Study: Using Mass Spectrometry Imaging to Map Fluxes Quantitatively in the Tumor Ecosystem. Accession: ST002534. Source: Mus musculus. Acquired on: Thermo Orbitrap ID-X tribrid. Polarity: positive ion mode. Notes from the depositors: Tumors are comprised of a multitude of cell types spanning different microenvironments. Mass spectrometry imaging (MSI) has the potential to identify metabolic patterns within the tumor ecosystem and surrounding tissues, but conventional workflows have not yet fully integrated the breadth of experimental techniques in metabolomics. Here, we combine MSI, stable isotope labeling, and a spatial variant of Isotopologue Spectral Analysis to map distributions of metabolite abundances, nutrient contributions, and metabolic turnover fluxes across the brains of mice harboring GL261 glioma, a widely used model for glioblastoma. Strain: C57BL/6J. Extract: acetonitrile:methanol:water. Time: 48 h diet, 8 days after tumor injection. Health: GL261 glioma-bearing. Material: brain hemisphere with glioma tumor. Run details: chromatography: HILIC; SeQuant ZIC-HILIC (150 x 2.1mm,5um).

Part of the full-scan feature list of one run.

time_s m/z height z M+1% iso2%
816 472.715 2.3e3 - - -
816 644.708 2.2e3 - - -
816 572.671 1.8e3 - - -
817 94.929 5.7e4 - - -
817 354.780 3.1e4 - - -
817 176.871 2.3e4 - - -
817 300.812 1.9e4 - - -
817 356.778 1.1e4 - - -
817 180.872 1.1e4 - - -
817 436.726 1.1e4 - - -
817 398.770 1.0e4 - - -
817 72.081 8.0e3 - - -
817 498.726 7.6e3 - - -
817 177.879 7.2e3 - - -
817 290.833 6.7e3 - - -
817 88.076 6.4e3 - - -
817 218.866 6.1e3 - - -
817 176.870 5.6e3 - - -
817 560.727 5.5e3 - - -
817 400.768 5.1e3 - - -
817 163.133 5.0e3 - - -
817 536.682 4.8e3 - - -
817 199.180 4.7e3 - - -
817 438.724 4.5e3 - - -
817 96.044 4.3e3 - - -
817 111.055 4.2e3 - - -
817 650.645 4.1e3 - - -
817 243.981 3.9e3 - - -
817 660.683 3.5e3 - - -
817 760.639 3.3e3 - - -
817 164.067 3.3e3 - - -
817 534.716 3.3e3 - - -
817 598.683 3.2e3 - - -
817 273.922 3.1e3 - - -
817 582.708 3.0e3 - - -
817 160.181 2.4e3 - - -
817 358.776 2.0e3 - - -
817 634.671 1.9e3 - - -
817 614.688 1.9e3 - - -
817 302.810 1.7e3 - - -
817 798.595 1.6e3 - - -
819 314.787 7.7e4 - - -
819 290.839 7.7e4 - - -
819 160.899 5.8e4 1 6 -
819 158.961 5.3e4 - - -
819 328.795 4.6e4 - - -
819 96.928 3.9e4 - - -
819 370.754 2.9e4 - - -
819 232.842 2.8e4 - - -
819 316.786 2.6e4 - - -
819 292.837 1.6e4 - - -
819 330.793 1.2e4 - - -
819 414.744 1.1e4 - - -
819 160.898 1.1e4 - - -
819 96.927 7.6e3 - - -
819 514.700 7.6e3 - - -
819 312.862 7.4e3 - - -
819 234.840 7.2e3 - - -
819 368.749 7.0e3 - - -
819 103.075 6.3e3 - - -
819 89.060 6.1e3 - - -
819 416.742 5.1e3 - - -
819 516.698 4.3e3 - - -
819 614.657 4.2e3 - - -
819 454.698 4.2e3 - - -
819 318.784 4.2e3 - - -
819 550.690 3.6e3 - - -
819 234.872 3.6e3 - - -
819 552.656 3.3e3 - - -
819 476.744 3.1e3 - - -
819 638.701 2.6e3 - - -
819 252.144 1.9e3 - - -
819 214.252 1.9e3 - - -
819 714.612 1.8e3 - - -
819 194.877 1.8e3 - - -
819 376.788 1.8e3 - - -
819 101.071 1.5e3 - - -
821 366.751 2.4e4 - - -
821 372.752 1.2e4 - - -
821 466.707 1.0e4 - - -
821 315.933 7.6e3 - - -
821 103.956 7.1e3 - - -
821 100.076 7.1e3 - - -
821 452.700 6.7e3 - - -
821 428.751 6.0e3 - - -
821 130.966 5.1e3 - - -
821 95.060 4.9e3 - - -
821 576.701 4.7e3 - - -
821 676.657 4.6e3 - - -
821 468.705 4.6e3 - - -
821 350.818 4.4e3 - - -
821 566.663 3.7e3 - - -
821 295.933 3.6e3 - - -
821 628.664 3.5e3 - - -
821 678.655 2.9e3 - - -
821 234.866 2.9e3 - - -
821 162.009 2.7e3 - - -
821 538.680 2.6e3 - - -
821 388.761 2.0e3 - - -
821 181.033 2.0e3 - - -
